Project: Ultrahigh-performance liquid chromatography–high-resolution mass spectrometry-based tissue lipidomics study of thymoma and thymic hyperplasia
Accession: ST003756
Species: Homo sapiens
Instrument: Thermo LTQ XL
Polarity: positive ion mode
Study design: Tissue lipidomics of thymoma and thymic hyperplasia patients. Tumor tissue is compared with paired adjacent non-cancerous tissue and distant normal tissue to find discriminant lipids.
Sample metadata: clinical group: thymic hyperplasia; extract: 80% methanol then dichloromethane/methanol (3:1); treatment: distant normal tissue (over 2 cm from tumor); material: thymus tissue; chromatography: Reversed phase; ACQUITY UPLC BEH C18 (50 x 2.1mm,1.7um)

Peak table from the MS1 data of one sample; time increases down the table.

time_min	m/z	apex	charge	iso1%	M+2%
6.27	703.927	8.8e3	-	-	-
6.27	703.199	8.2e3	-	-	-
6.29	774.541	2.8e4	-	-	-
6.29	429.416	1.4e4	-	-	-
6.29	703.996	8.3e3	-	-	-
6.30	704.604	7.8e4	-	-	-
6.30	707.584	2.3e4	-	-	-
6.32	703.642	7.0e4	1	39	-
6.32	708.542	6.0e4	-	-	-
6.32	703.795	2.2e4	-	-	-
6.32	200.119	2.2e4	-	-	-
6.32	703.745	2.0e4	-	-	-
6.32	703.370	1.9e4	-	-	-
6.32	782.327	1.5e4	2	85	-
6.32	782.768	1.2e4	-	-	-
6.32	703.912	1.2e4	-	-	-
6.32	782.368	1.1e4	-	-	-
6.32	766.527	9.5e3	-	-	-
6.32	763.051	8.1e3	-	-	-
6.32	777.583	8.0e3	-	-	-
6.32	706.514	7.7e3	-	-	-
6.33	782.517	5.6e4	-	-	-
6.33	185.377	1.5e4	-	-	-
6.33	1106.330	1.4e4	2	92	-
6.33	783.701	1.3e4	-	-	-
6.33	717.570	1.1e4	-	-	-
6.33	1146.349	9.0e3	-	-	-
6.35	703.506	3.9e4	-	-	-
6.35	755.052	2.1e4	2	82	-
6.35	762.046	1.8e4	2	78	-
6.35	1165.907	9.0e3	-	-	-
6.35	732.615	8.6e3	-	-	-
6.35	185.492	8.0e3	-	-	-
6.36	723.515	4.0e4	-	-	-
6.36	704.627	2.9e4	-	-	-
6.36	732.580	2.2e4	1	41	-
6.36	784.543	1.6e4	-	-	-
6.36	1145.832	1.3e4	-	-	-
6.36	783.425	1.1e4	-	-	-
6.36	783.735	9.8e3	-	-	-
6.36	783.710	9.5e3	-	-	-
6.36	745.557	9.0e3	-	-	-
6.36	195.770	8.6e3	-	-	-
6.38	537.507	5.7e4	-	-	-
6.38	195.645	3.2e4	2	17	-
6.38	198.243	3.1e4	-	-	-
6.38	820.523	3.0e4	1	44	-
6.38	732.534	2.9e4	-	-	-
6.38	863.627	2.7e4	-	-	-
6.38	424.451	2.3e4	1	24	-
6.38	200.114	1.8e4	-	-	-
6.38	195.896	1.5e4	-	-	-
6.38	518.492	1.4e4	-	-	-
6.38	782.316	1.1e4	2	102	-
6.38	782.259	1.1e4	2	153	-
6.38	966.152	1.0e4	-	-	-
6.38	783.400	9.5e3	3	93	-
6.38	784.701	9.4e3	-	-	-
6.38	782.885	8.9e3	-	-	-
6.38	782.271	8.4e3	2	114	-
6.39	804.550	7.7e4	1	46	-
6.39	790.536	5.2e4	1	46	-
6.39	703.509	3.9e4	-	-	-
6.39	783.722	1.4e4	-	-	-
6.39	793.561	9.2e3	-	-	-
6.39	783.412	9.1e3	3	96	-
6.39	754.064	9.1e3	2	102	-
6.39	766.541	8.8e3	-	-	-
6.39	1166.914	8.2e3	-	-	-
6.39	618.339	8.1e3	-	-	-
6.39	315.481	7.9e3	-	-	-
6.39	230.176	7.7e3	-	-	-
6.41	782.525	7.7e4	1	47	15
6.41	782.631	6.9e4	1	43	13
6.41	782.450	2.3e4	-	-	-
6.41	782.701	2.0e4	-	-	-
6.41	782.422	2.0e4	3	83	-
6.41	782.378	1.5e4	3	171	-
6.41	898.536	1.4e4	-	-	-
6.41	724.518	9.7e3	-	-	-
6.41	721.584	9.5e3	-	-	-
6.41	410.762	9.4e3	-	-	-
6.42	783.541	5.8e4	-	-	-
6.42	765.526	4.6e4	1	20	-
6.42	782.669	4.3e4	1	46	-
6.42	782.653	4.1e4	1	41	21
6.42	782.468	3.8e4	1	43	-
6.42	782.686	2.5e4	-	-	-
6.42	769.595	2.5e4	-	-	-
6.42	742.576	2.4e4	-	-	-
6.42	732.524	1.9e4	-	-	-
6.44	782.503	4.7e4	1	49	-
6.44	808.551	2.8e4	1	48	-
6.44	783.648	2.6e4	1	33	-
6.44	716.567	2.1e4	-	-	-
6.44	734.578	1.2e4	-	-	-
6.44	782.297	9.7e3	-	-	-
6.44	238.095	9.4e3	-	-	-
6.44	808.501	9.2e3	-	-	-
6.44	801.540	9.0e3	2	85	-
6.45	809.616	1.8e4	-	-	-
6.45	661.527	1.4e4	-	-	-
6.45	866.521	1.2e4	-	-	-
6.45	202.149	1.0e4	-	-	-
6.45	782.241	9.4e3	2	154	-
6.45	384.336	8.6e3	-	-	-
6.45	782.868	8.2e3	-	-	-
6.47	768.592	3.2e4	-	-	-
6.47	782.411	1.9e4	-	-	-
6.47	754.536	1.4e4	-	-	-
6.47	783.679	1.4e4	-	-	-
6.47	876.558	1.1e4	-	-	-
6.47	783.440	1.1e4	-	-	-
6.47	792.571	1.0e4	-	-	-
6.47	928.589	9.0e3	-	-	-
6.47	736.565	7.7e3	-	-	-
6.48	783.539	4.6e4	-	-	-
6.48	733.581	1.4e4	-	-	-
6.48	966.162	9.6e3	-	-	-
6.48	899.541	8.8e3	-	-	-
6.50	703.554	6.8e4	-	-	-
6.50	782.642	5.1e4	-	-	-
6.50	509.503	3.0e4	1	26	-
6.50	728.559	1.5e4	-	-	-
6.50	782.358	1.4e4	-	-	-
6.50	782.758	1.2e4	-	-	-
6.50	783.454	1.1e4	-	-	-
6.50	790.552	1.0e4	-	-	-
6.50	732.617	9.8e3	-	-	-
6.50	732.494	9.2e3	-	-	-
6.50	782.844	8.3e3	-	-	-
6.50	431.412	7.8e3	-	-	-
6.50	733.528	7.7e3	-	-	-
6.51	808.625	3.2e4	1	50	-
6.51	732.590	2.4e4	1	42	-
6.51	830.565	2.2e4	1	57	-
6.51	782.402	1.6e4	-	-	-
6.51	812.595	1.1e4	-	-	-
6.51	782.839	1.0e4	-	-	-
6.53	735.563	3.5e4	-	-	-
6.53	703.488	1.4e4	-	-	-
6.53	782.792	1.2e4	-	-	-
6.54	703.641	1.5e4	1	68	-
6.54	808.657	1.4e4	-	-	-
6.54	904.591	7.5e3	-	-	-
6.57	808.634	1.5e4	-	-	-
6.59	808.541	1.9e4	-	-	-
6.59	338.332	1.3e4	-	-	-
6.59	743.054	1.3e4	2	72	-
6.59	729.562	9.4e3	-	-	-
6.59	792.575	9.1e3	-	-	-
6.60	192.610	1.0e4	-	-	-
6.62	725.532	3.9e4	-	-	-
6.62	200.114	3.1e4	-	-	-
6.62	770.060	2.4e4	-	-	-
6.62	759.875	1.4e4	-	-	-
6.62	826.545	1.2e4	-	-	-
6.63	168.462	4.9e4	-	-	-
6.63	758.862	2.4e4	2	77	-
6.63	758.996	1.7e4	-	-	-
6.63	759.019	1.7e4	-	-	-
6.63	759.208	1.6e4	-	-	-
6.63	760.666	1.5e4	-	-	-
6.63	759.263	1.4e4	2	105	-
6.63	758.092	1.4e4	-	-	-
6.63	743.580	1.3e4	-	-	-
6.63	757.943	1.1e4	-	-	-
6.63	761.054	1.0e4	-	-	-
6.63	294.577	1.0e4	-	-	-
6.65	198.241	4.6e4	-	-	-
6.65	758.811	3.5e4	1	45	36
6.65	759.687	3.4e4	1	54	-
6.65	785.605	3.2e4	-	-	-
6.65	758.328	3.0e4	2	69	-
6.65	793.551	2.9e4	2	60	-
6.65	758.264	2.8e4	2	116	-
6.65	760.508	2.3e4	-	-	-
6.65	759.120	2.1e4	3	136	-
6.65	758.181	1.8e4	-	-	-
6.65	1172.834	1.6e4	-	-	-
6.65	758.241	1.6e4	-	-	-
6.65	761.613	1.5e4	-	-	-
6.65	760.910	1.1e4	-	-	-
6.65	759.916	1.1e4	-	-	-
6.65	758.055	1.1e4	-	-	-
6.65	760.832	9.8e3	-	-	-
6.65	757.882	7.7e3	-	-	-
6.66	698.513	7.9e4	1	46	11
6.66	168.574	5.4e4	-	-	-
6.66	796.523	4.7e4	-	-	-
6.66	758.389	4.7e4	3	93	-
6.66	759.650	4.6e4	-	-	-
6.66	874.536	3.6e4	1	51	-
6.66	189.770	3.5e4	-	-	-
6.66	777.541	3.1e4	2	86	-
6.66	758.319	3.0e4	2	96	-
6.66	758.873	3.0e4	1	58	48
6.66	758.956	2.7e4	2	108	-
6.66	758.854	2.6e4	2	72	-
6.66	759.741	2.2e4	-	-	-
6.66	758.194	1.9e4	-	-	-
6.66	759.777	1.9e4	-	-	-
6.66	758.907	1.8e4	2	117	-
6.66	1156.326	1.5e4	2	113	-
6.66	759.085	1.5e4	3	173	-
6.66	759.841	1.5e4	-	-	-
6.66	758.032	1.4e4	-	-	-
6.66	759.159	1.4e4	-	-	-
6.66	764.675	1.4e4	-	-	-
6.66	758.133	1.3e4	-	-	-
6.66	752.543	1.3e4	-	-	-
6.66	168.684	1.2e4	-	-	-
6.66	761.072	1.2e4	-	-	-
6.66	758.020	9.5e3	-	-	-
6.66	537.166	8.8e3	-	-	-
6.68	168.462	8.3e4	-	-	-
6.68	760.554	4.8e4	-	-	-
6.68	200.115	3.6e4	-	-	-
6.68	759.711	3.2e4	-	-	-
6.68	759.438	3.1e4	2	50	-
6.68	760.524	1.9e4	-	-	-
6.68	758.960	1.8e4	1	77	-
6.68	758.116	1.6e4	-	-	-
6.68	759.003	1.6e4	1	71	-
6.68	760.033	1.4e4	3	80	-
6.68	1148.845	1.4e4	2	113	-
6.68	843.524	1.4e4	-	-	-
6.68	757.964	1.3e4	3	221	-
6.68	760.389	1.2e4	-	-	-
6.68	761.179	1.1e4	-	-	-
6.68	760.358	1.0e4	3	180	-
6.68	758.046	8.2e3	-	-	-
6.69	189.645	7.0e4	2	18	-
6.69	758.943	2.3e4	2	109	-
6.69	429.389	2.2e4	-	-	-
6.69	758.214	2.0e4	1	78	-
6.69	966.120	1.9e4	-	-	-
6.69	816.588	1.9e4	1	41	-
6.69	757.573	1.8e4	2	63	-
6.69	846.542	1.8e4	-	-	-
6.69	1173.336	1.8e4	-	-	-
6.69	759.285	1.5e4	2	144	-
6.69	759.322	1.4e4	-	-	-
6.69	757.989	1.2e4	-	-	-
6.69	1197.821	1.2e4	-	-	-
6.69	763.580	1.1e4	-	-	-
6.69	198.323	1.1e4	-	-	-
6.69	888.590	1.1e4	-	-	-
6.69	761.294	9.9e3	-	-	-
6.69	860.614	9.1e3	-	-	-
6.69	1142.291	8.8e3	-	-	-
6.69	190.840	8.2e3	-	-	-
6.69	251.144	8.2e3	-	-	-
6.69	813.547	7.6e3	-	-	-
6.71	759.507	5.1e4	-	-	-
6.71	797.526	2.5e4	-	-	-
6.71	758.917	1.9e4	2	110	-
6.71	758.131	1.6e4	-	-	-
6.71	770.565	1.5e4	-	-	-
6.71	1172.336	1.4e4	-	-	-
6.71	759.177	1.4e4	-	-	-
6.71	760.770	1.3e4	-	-	-
6.71	760.410	1.2e4	3	104	-
6.71	820.584	1.0e4	-	-	-
6.71	758.000	9.7e3	-	-	-
6.71	792.957	8.4e3	-	-	-
6.72	758.341	3.3e4	3	216	-
6.72	758.798	3.1e4	1	50	51
6.72	758.887	1.9e4	3	81	-
6.72	758.224	1.8e4	-	-	-
6.72	759.981	1.1e4	-	-	-
6.72	1157.330	1.0e4	-	-	-
6.72	200.121	9.8e3	-	-	-
6.74	762.578	7.3e4	-	-	-
6.74	838.548	3.1e4	-	-	-
6.74	398.762	2.2e4	-	-	-
6.74	759.030	1.6e4	-	-	-
6.74	758.103	1.5e4	-	-	-
6.74	241.533	1.2e4	-	-	-
6.74	1169.327	1.0e4	-	-	-
6.74	847.547	9.5e3	-	-	-
6.75	758.666	7.2e4	1	50	-
6.75	759.492	4.1e4	1	35	-
6.75	189.896	3.1e4	-	-	-
6.75	769.559	2.9e4	-	-	-
6.75	758.818	2.3e4	2	73	-
6.75	758.980	2.2e4	3	76	-
6.75	800.444	2.0e4	-	-	-
6.75	273.494	2.0e4	-	-	-
6.75	726.535	1.8e4	-	-	-
6.75	758.229	1.7e4	-	-	-
6.75	759.869	1.6e4	-	-	-
6.75	784.482	1.5e4	-	-	-
6.75	759.044	1.5e4	-	-	-
6.75	1148.834	1.3e4	-	-	-
6.75	760.923	1.3e4	3	95	-
6.75	761.308	1.2e4	-	-	-
6.75	757.925	1.0e4	-	-	-
6.75	791.051	9.9e3	-	-	-
6.77	784.611	8.2e4	1	48	-
6.77	758.410	4.7e4	3	78	-
6.77	758.704	3.8e4	-	-	-
6.77	758.843	3.4e4	2	56	-
6.77	758.306	3.4e4	1	50	-
6.77	784.529	3.0e4	1	46	-
6.77	761.004	2.3e4	1	52	-
6.77	759.760	2.0e4	-	-	-
6.77	759.849	1.7e4	-	-	-
6.77	758.148	1.2e4	-	-	-
6.77	759.902	1.2e4	-	-	-
6.78	758.986	1.8e4	-	-	-
6.78	125.107	1.4e4	-	-	-
6.78	760.014	1.3e4	-	-	-
6.78	760.446	1.0e4	-	-	-
6.78	761.144	1.0e4	-	-	-
6.78	231.116	8.1e3	-	-	-
6.80	198.244	5.2e4	-	-	-
6.80	758.878	3.7e4	1	39	-
6.80	758.273	2.5e4	2	131	-
6.80	842.520	2.2e4	-	-	-
6.80	196.149	1.8e4	-	-	-
6.80	758.862	1.7e4	2	83	-
6.80	758.971	1.6e4	3	103	-
6.80	758.205	1.5e4	-	-	-
6.80	192.856	1.4e4	-	-	-
6.80	1172.853	1.2e4	-	-	-
6.80	822.538	1.0e4	-	-	-
6.80	198.164	1.0e4	-	-	-
6.80	761.038	9.9e3	-	-	-
6.80	198.326	9.6e3	-	-	-
6.80	751.091	8.2e3	-	-	-
6.81	758.423	7.0e4	1	52	-
6.81	283.742	6.0e4	-	-	-
6.81	758.727	5.8e4	1	48	-
6.81	758.712	5.7e4	1	54	-
6.81	758.350	2.5e4	1	54	-
6.81	760.508	2.3e4	-	-	-
6.81	705.558	1.7e4	-	-	-
6.81	758.161	1.7e4	-	-	-
6.81	690.507	1.7e4	-	-	-
6.81	759.061	1.5e4	3	125	-
6.81	758.079	1.4e4	-	-	-
6.81	759.815	1.3e4	-	-	-
6.81	855.578	1.2e4	-	-	-
6.83	784.692	1.3e4	-	-	-
6.83	760.937	1.0e4	-	-	-
6.84	759.485	3.3e4	-	-	-
6.84	758.779	3.0e4	2	51	-
6.84	708.600	2.3e4	-	-	-
6.84	758.367	2.1e4	-	-	-
6.84	759.078	1.3e4	-	-	-
6.84	875.544	8.6e3	-	-	-
6.86	784.552	7.3e4	1	47	-
6.86	758.728	4.1e4	-	-	-
6.86	854.573	2.7e4	-	-	-
6.86	705.616	2.2e4	-	-	-
6.86	758.932	1.9e4	-	-	-
6.86	966.091	1.6e4	-	-	-
6.87	784.520	2.5e4	-	-	-
6.87	759.459	2.5e4	-	-	-
6.87	784.463	1.3e4	-	-	-
6.87	756.558	9.0e3	-	-	-
6.89	758.662	5.4e4	1	49	-
6.89	200.112	3.3e4	-	-	-
6.89	784.488	1.5e4	-	-	-
6.89	1141.908	1.5e4	1	78	-
6.89	705.652	8.9e3	-	-	-
6.89	759.969	7.7e3	-	-	-
6.90	784.510	2.4e4	-	-	-
6.90	200.109	2.2e4	-	-	-
6.90	758.251	1.7e4	1	60	-
6.90	618.291	1.0e4	-	-	-
6.90	730.573	8.4e3	-	-	-
6.92	759.621	5.1e4	-	-	-
6.92	818.604	4.5e4	-	-	-
6.92	888.569	2.6e4	1	31	-
6.92	784.658	2.3e4	1	59	-
6.92	930.604	1.9e4	1	58	-
6.92	740.558	1.4e4	-	-	-
6.92	784.703	1.3e4	-	-	-
6.92	784.440	1.2e4	-	-	-
6.92	315.457	1.1e4	-	-	-
6.93	198.245	4.8e4	-	-	-
6.93	785.627	2.6e4	-	-	-
6.93	633.528	1.4e4	-	-	-
6.93	759.016	1.3e4	-	-	-
6.93	196.399	9.7e3	-	-	-
6.93	758.101	8.2e3	-	-	-
6.93	283.548	8.0e3	-	-	-
6.93	783.069	7.8e3	-	-	-
6.94	627.534	4.1e4	1	41	-
6.94	200.115	2.4e4	-	-	-
6.94	932.620	1.9e4	-	-	-
6.94	784.670	1.6e4	-	-	-
6.94	784.716	1.3e4	-	-	-
6.94	399.263	1.2e4	-	-	-
6.94	925.511	9.7e3	1	72	-
6.94	743.535	9.0e3	-	-	-
6.96	690.543	7.5e4	-	-	-
6.96	904.627	3.2e4	1	39	-
